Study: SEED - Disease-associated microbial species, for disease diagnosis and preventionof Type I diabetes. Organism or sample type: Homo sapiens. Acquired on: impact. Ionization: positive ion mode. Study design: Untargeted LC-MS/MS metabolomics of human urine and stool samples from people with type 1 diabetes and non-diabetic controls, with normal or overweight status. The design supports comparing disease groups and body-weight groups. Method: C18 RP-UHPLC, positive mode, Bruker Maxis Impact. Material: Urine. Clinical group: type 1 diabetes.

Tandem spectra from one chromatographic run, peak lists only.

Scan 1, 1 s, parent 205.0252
56.9647; I=4
84.9594; I=100
98.9860; I=59
102.9707; I=18
116.9979; I=41
120.9806; I=5
135.0085; I=29
138.9641; I=5
144.9921; I=34
153.0162; I=8
156.9747; I=9
163.0033; I=20
174.9853; I=26
181.0133; I=11
184.9691; I=8

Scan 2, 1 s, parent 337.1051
84.9617; I=6
158.9300; I=29
176.9398; I=11
181.0526; I=6
186.9238; I=13
194.9503; I=7
198.9975; I=20
204.9348; I=13
214.9182; I=33
217.0081; I=9
218.9124; I=7
222.9458; I=13
232.9298; I=34
233.9662; I=14
234.9565; I=5
240.9521; I=12
250.9400; I=68
252.9353; I=4
258.9631; I=100
259.9615; I=15
268.9516; I=7
276.9067; I=9
276.9744; I=34
290.8983; I=8
294.9189; I=19
296.9163; I=4
308.9089; I=12
312.9297; I=9
337.1060; I=26

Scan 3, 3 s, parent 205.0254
84.9596; I=100
98.9869; I=38
102.9706; I=21
116.9975; I=35
120.9820; I=10
135.0081; I=36
138.9908; I=7
144.9927; I=23
153.0201; I=8
156.9747; I=15
163.0038; I=38
174.9839; I=23
181.0143; I=14
184.9696; I=8

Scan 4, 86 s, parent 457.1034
105.0318; I=6
174.0243; I=11
192.0342; I=36
193.0357; I=5
210.0442; I=69
211.0506; I=6
218.0133; I=17
219.0171; I=4
228.0552; I=52
229.0581; I=4
236.0240; I=49
237.0268; I=6
254.0346; I=100
255.0354; I=10
272.0455; I=27
296.0556; I=10
327.1024; I=11
345.1144; I=15
371.0905; I=5
397.0714; I=10
415.0844; I=31
416.0831; I=6

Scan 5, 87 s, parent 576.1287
105.0335; I=9
180.0664; I=4
192.0341; I=14
210.0450; I=24
218.0130; I=13
228.0559; I=26
236.0236; I=35
254.0344; I=100
255.0384; I=10
272.0447; I=31
327.1034; I=19
345.1129; I=25
346.1159; I=6
353.0808; I=5
358.0617; I=7
371.0917; I=8
383.0831; I=4
397.0718; I=33
398.0740; I=9
415.0816; I=83
416.0854; I=18

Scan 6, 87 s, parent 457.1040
174.0238; I=9
192.0335; I=25
210.0444; I=55
211.0497; I=4
218.0131; I=14
228.0557; I=52
229.0606; I=4
236.0253; I=35
237.0287; I=4
254.0348; I=100
255.0366; I=14
272.0445; I=38
296.0546; I=8
327.1023; I=11
345.1114; I=11
397.0745; I=9
398.0741; I=4
415.0804; I=30
416.0848; I=8

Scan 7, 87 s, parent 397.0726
105.0334; I=16
174.0238; I=21
180.0341; I=5
192.0343; I=64
193.0380; I=10
210.0447; I=100
211.0486; I=9
218.0137; I=11
228.0556; I=87
229.0584; I=8
236.0236; I=37
245.0309; I=4
254.0345; I=93
255.0379; I=10
272.0452; I=24
278.0441; I=4
296.0552; I=19
337.1049; I=5
367.0121; I=4

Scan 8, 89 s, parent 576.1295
105.0334; I=10
174.0221; I=6
180.0658; I=7
192.0344; I=15
210.0446; I=25
218.0129; I=14
228.0555; I=26
236.0239; I=37
237.0261; I=4
254.0348; I=100
255.0384; I=13
272.0443; I=33
327.1038; I=24
328.1081; I=5
345.1132; I=24
346.1147; I=5
353.0830; I=6
358.0616; I=6
371.0914; I=13
397.0714; I=40
398.0761; I=10
415.0817; I=97
416.0852; I=20

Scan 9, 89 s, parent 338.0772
105.0342; I=16
174.0234; I=15
192.0334; I=55
210.0454; I=84
211.0476; I=8
218.0112; I=14
228.0553; I=80
229.0562; I=5
236.0239; I=48
245.0316; I=13
252.0636; I=6
254.0347; I=100
255.0374; I=6
258.9638; I=5
272.0442; I=22
274.0309; I=8
278.0486; I=5
296.0568; I=15

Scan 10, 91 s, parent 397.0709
105.0330; I=17
144.0810; I=4
174.0235; I=19
192.0343; I=61
193.0378; I=4
210.0450; I=100
211.0472; I=11
218.0125; I=14
228.0553; I=83
229.0578; I=8
236.0237; I=43
237.0286; I=4
254.0348; I=90
255.0353; I=8
272.0449; I=29
296.0546; I=10

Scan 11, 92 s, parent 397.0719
105.0332; I=16
174.0235; I=21
192.0346; I=61
193.0402; I=5
198.0458; I=4
210.0448; I=100
211.0472; I=8
218.0133; I=12
228.0554; I=96
229.0569; I=7
236.0235; I=45
254.0343; I=92
255.0361; I=6
272.0444; I=27
296.0555; I=14
327.1026; I=5
345.1117; I=5

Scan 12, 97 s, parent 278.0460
105.0334; I=7
162.0237; I=10
174.0227; I=16
180.0341; I=13
181.0167; I=8
183.0338; I=5
192.0339; I=53
193.0361; I=5
198.0452; I=4
210.0454; I=100
211.0479; I=7
218.0164; I=5
228.0557; I=67
234.9523; I=21
235.9526; I=5
236.0228; I=10
245.0306; I=5
254.0340; I=31
272.0479; I=7

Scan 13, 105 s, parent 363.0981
91.0542; I=13
97.9905; I=15
116.0032; I=17
130.0472; I=8
134.0130; I=9
142.0184; I=13
152.0240; I=6
160.0283; I=16
178.0408; I=4
188.0400; I=7
192.0350; I=10
203.0340; I=4
206.0486; I=19
209.0509; I=4
210.0446; I=16
218.0503; I=13
221.0462; I=5
224.0592; I=13
236.0593; I=35
237.0614; I=6
259.0767; I=65
260.0629; I=18
277.0871; I=100
278.0803; I=15
281.0693; I=5
284.0949; I=5
294.0611; I=4
295.1012; I=6
303.0660; I=10
312.0703; I=9
321.0782; I=8

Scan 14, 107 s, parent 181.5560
77.0404; I=6
91.0540; I=100
97.9906; I=6
105.0350; I=11
116.0012; I=7
124.0080; I=15
134.0109; I=6
138.0463; I=5
139.0269; I=5
142.0182; I=53
157.0276; I=7
158.0129; I=12
160.0285; I=40
176.0217; I=5
178.0429; I=9

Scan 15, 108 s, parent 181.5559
91.0538; I=100
92.0569; I=11
96.0175; I=7
97.9692; I=5
97.9907; I=7
105.0316; I=11
113.9641; I=4
114.0221; I=8
124.0084; I=26
134.0142; I=4
138.0418; I=4
139.0304; I=8
140.0030; I=13
141.0261; I=4
142.0174; I=40
146.0118; I=4
155.9755; I=4
158.0139; I=11
160.0287; I=44
174.9865; I=5
176.0235; I=7
178.0407; I=9

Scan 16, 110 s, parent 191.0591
91.0539; I=100
97.9923; I=6
124.0080; I=22
140.0024; I=13
142.0184; I=46
147.0442; I=6
158.0130; I=15
160.0286; I=41
162.0568; I=5
176.0253; I=12
185.0244; I=6

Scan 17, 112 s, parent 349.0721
97.9910; I=39
116.0024; I=52
123.0540; I=5
134.0142; I=24
152.0226; I=18
159.0473; I=5
188.0399; I=21
191.0384; I=5
192.0378; I=5
200.0374; I=6
206.0516; I=32
209.0515; I=16
218.0501; I=44
219.0515; I=5
224.0609; I=28
232.0648; I=9
236.0607; I=65
237.0661; I=10
242.0527; I=7
242.0734; I=15
248.0654; I=6
259.0768; I=68
260.0619; I=28
261.0646; I=6
261.1097; I=14
277.0862; I=100
278.0751; I=24
279.1178; I=19
280.1290; I=5
287.1013; I=42
288.1035; I=8
293.0853; I=9
295.0990; I=9
296.0825; I=10
304.1183; I=7
305.1036; I=6

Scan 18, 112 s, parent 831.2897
259.0762; I=15
277.0866; I=39
278.0906; I=7
287.1025; I=4
303.0668; I=4
309.0833; I=6
312.0730; I=6
344.1292; I=19
345.1319; I=4
435.1229; I=20
462.1704; I=5
479.1982; I=19
480.2003; I=6
523.1867; I=19
524.1919; I=5
567.1768; I=100
568.1802; I=32
569.1818; I=7

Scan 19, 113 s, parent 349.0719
97.9905; I=42
116.0019; I=33
134.0133; I=17
152.0230; I=10
160.0296; I=4
188.0392; I=14
191.0338; I=4
200.0370; I=5
206.0503; I=26
209.0518; I=13
218.0491; I=44
219.0551; I=5
224.0605; I=20
236.0602; I=66
237.0677; I=8
242.0472; I=7
242.0727; I=10
243.1000; I=5
248.0602; I=11
250.0762; I=7
259.0772; I=61
260.0609; I=28
261.1089; I=12
263.1051; I=4
270.0733; I=6
275.0701; I=6
277.0887; I=100
278.0707; I=24
279.1211; I=14
280.1202; I=5
287.1020; I=37
288.0996; I=9
293.0807; I=6
295.0979; I=6
296.0828; I=7

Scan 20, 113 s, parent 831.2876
259.0763; I=12
277.0871; I=34
278.0897; I=4
303.0672; I=4
309.0828; I=5
344.1297; I=20
345.1273; I=4
435.1221; I=16
462.1707; I=5
479.1967; I=17
480.1988; I=5
523.1879; I=17
524.1884; I=6
567.1763; I=100
568.1805; I=31
569.1825; I=7

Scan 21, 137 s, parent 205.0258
84.9597; I=100
98.9864; I=44
102.9697; I=13
105.0418; I=4
107.0490; I=4
116.9964; I=20
124.0076; I=7
130.0648; I=8
135.0079; I=26
144.9935; I=19
156.9736; I=8
163.0020; I=17
174.9869; I=13
181.0111; I=8
184.9661; I=7

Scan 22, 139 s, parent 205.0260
84.9595; I=100
85.9626; I=5
98.9868; I=47
102.9710; I=22
116.9965; I=27
120.9808; I=8
130.0648; I=7
135.0084; I=24
137.0627; I=5
138.9926; I=6
144.9928; I=26
153.0177; I=8
163.0052; I=30
174.9857; I=17
181.0139; I=8
184.9688; I=13

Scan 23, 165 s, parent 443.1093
98.9842; I=11
116.9970; I=10
126.9718; I=17
135.0816; I=7
144.9802; I=20
153.0182; I=10
159.0096; I=13
162.9907; I=10
177.0224; I=7
181.0045; I=7
187.0041; I=54
189.0177; I=10
191.0227; I=7
195.0070; I=11
205.0141; I=100
206.0173; I=9
209.0003; I=8
213.0166; I=18
214.0224; I=6
214.9984; I=19
223.0232; I=29
224.0297; I=7
231.0339; I=7
233.0097; I=55
243.0935; I=7
251.0233; I=11
255.1058; I=6
257.0107; I=11
261.0981; I=8
265.1067; I=10
265.1390; I=7
267.1225; I=10
269.1454; I=8
285.0729; I=8
313.0981; I=8
419.1299; I=6

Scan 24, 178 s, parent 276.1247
84.0438; I=14
97.9912; I=37
116.0015; I=47
124.0076; I=33
130.0500; I=41
134.0131; I=23
142.0187; I=74
146.0121; I=8
147.0780; I=14
151.0490; I=36
152.0294; I=27
159.0447; I=8
160.0290; I=88
165.0923; I=8
169.0590; I=24
178.0392; I=25
184.0638; I=14
185.0246; I=26
192.0684; I=10
202.0770; I=35
203.0351; I=56
210.0807; I=33
216.0949; I=8
221.0460; I=73
228.0911; I=75
229.0936; I=9
234.1076; I=9
234.9527; I=42
246.1016; I=19
251.1090; I=34
252.0914; I=11
252.9623; I=13
255.0915; I=10
262.1066; I=9
269.1180; I=100
270.1043; I=22

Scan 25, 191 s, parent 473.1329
108.0442; I=35
122.0585; I=12
134.0596; I=15
145.0523; I=9
156.0127; I=30
156.0772; I=59
157.0810; I=7
195.0786; I=16
218.0228; I=13
229.0724; I=6
231.0932; I=6
237.0452; I=20
247.0842; I=6
254.1023; I=39
255.0556; I=47
256.0591; I=8
257.0722; I=13
270.0986; I=10
273.0653; I=100
274.0714; I=17
275.0824; I=24
277.1732; I=6
285.0638; I=6
295.1529; I=13
295.1872; I=11
297.0692; I=7
299.0603; I=8
311.0829; I=19
315.0889; I=11
317.1022; I=8
318.0658; I=21
319.0687; I=8
353.0938; I=43
354.0942; I=7
471.1753; I=6
473.1332; I=63

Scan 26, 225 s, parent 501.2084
151.0758; I=100
152.0793; I=11
175.0760; I=4
247.1343; I=20
265.1445; I=9
323.1886; I=6

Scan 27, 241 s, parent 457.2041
279.1948; I=69
280.1977; I=7
281.1736; I=100
282.1769; I=17
334.1343; I=5
352.1437; I=6
373.0492; I=6
414.0913; I=5
455.2267; I=4
457.2039; I=10

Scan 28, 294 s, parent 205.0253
81.9616; I=6
84.9595; I=100
98.9867; I=52
102.9703; I=26
116.9967; I=32
135.0087; I=27
144.9936; I=32
153.0178; I=12
156.9753; I=5
163.0033; I=28
174.9838; I=6
181.0132; I=15

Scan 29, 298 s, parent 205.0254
84.9594; I=100
98.9868; I=56
102.9708; I=36
116.9979; I=45
120.9790; I=9
135.0078; I=26
144.9933; I=34
153.0196; I=11
163.0040; I=32
174.9860; I=5
181.0127; I=10

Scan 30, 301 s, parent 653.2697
177.0287; I=5
187.0041; I=9
205.0150; I=29
214.9977; I=8
219.0324; I=6
223.0231; I=6
233.0092; I=38
234.0084; I=4
247.0229; I=4
251.0214; I=22
257.0063; I=4
275.0206; I=22
293.0311; I=29
294.0328; I=6
337.1075; I=8
435.2187; I=25
436.2197; I=8
453.2284; I=100
454.2325; I=25
477.2414; I=17
478.2375; I=5
491.1920; I=11
492.1982; I=8
495.2515; I=19
496.2500; I=7
533.2079; I=5
551.2278; I=6
569.2253; I=5
593.2374; I=12
594.2491; I=4

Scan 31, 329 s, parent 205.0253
84.9591; I=100
98.9858; I=46
102.9694; I=20
116.9971; I=22
120.9819; I=4
135.0080; I=21
138.9905; I=4
144.9917; I=17
153.0189; I=15
163.0037; I=32
174.9866; I=4
181.0161; I=10

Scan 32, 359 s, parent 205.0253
84.9588; I=100
98.9864; I=40
101.9892; I=4
102.9699; I=16
105.0341; I=4
116.9974; I=20
120.9822; I=7
135.0086; I=23
144.9920; I=17
153.0197; I=9
163.0038; I=26
181.0134; I=11

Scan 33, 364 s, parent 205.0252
84.9593; I=100
98.9867; I=41
102.9705; I=25
116.9976; I=25
135.0079; I=19
144.9920; I=24
153.0198; I=10
163.0034; I=28
181.0134; I=5

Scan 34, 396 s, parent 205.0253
84.9592; I=100
98.9857; I=34
102.9704; I=16
116.9973; I=27
120.9813; I=11
135.0064; I=24
138.9949; I=4
144.9921; I=21
153.0186; I=12
163.0045; I=25
181.0128; I=9

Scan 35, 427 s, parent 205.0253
81.9590; I=5
84.9594; I=100
98.9865; I=52
102.9708; I=15
116.9968; I=22
135.0080; I=32
144.9927; I=20
153.0185; I=16
163.0034; I=20
181.0137; I=10

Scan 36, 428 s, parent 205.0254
84.9592; I=100
98.9865; I=52
102.9678; I=13
116.9974; I=30
120.9802; I=10
135.0072; I=34
144.9926; I=14
153.0212; I=12
163.0052; I=12
181.0149; I=5

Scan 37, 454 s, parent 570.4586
85.1001; I=6
89.0590; I=59
133.0871; I=100
134.0862; I=7
177.1129; I=36
221.1385; I=6
265.1631; I=8
327.2026; I=6
371.2281; I=47
372.2341; I=8
570.4549; I=6

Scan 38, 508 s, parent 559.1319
149.0189; I=6
158.9638; I=5
240.9188; I=10
400.8494; I=5
559.1310; I=100

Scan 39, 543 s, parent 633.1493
90.9770; I=5
158.9660; I=8
226.9544; I=17
322.8695; I=5
337.1087; I=36
338.1112; I=4
633.1512; I=100

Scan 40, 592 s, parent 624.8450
158.9644; I=9
216.9229; I=10
226.9527; I=16
540.0085; I=10
558.0216; I=5
622.0289; I=100
623.0320; I=15
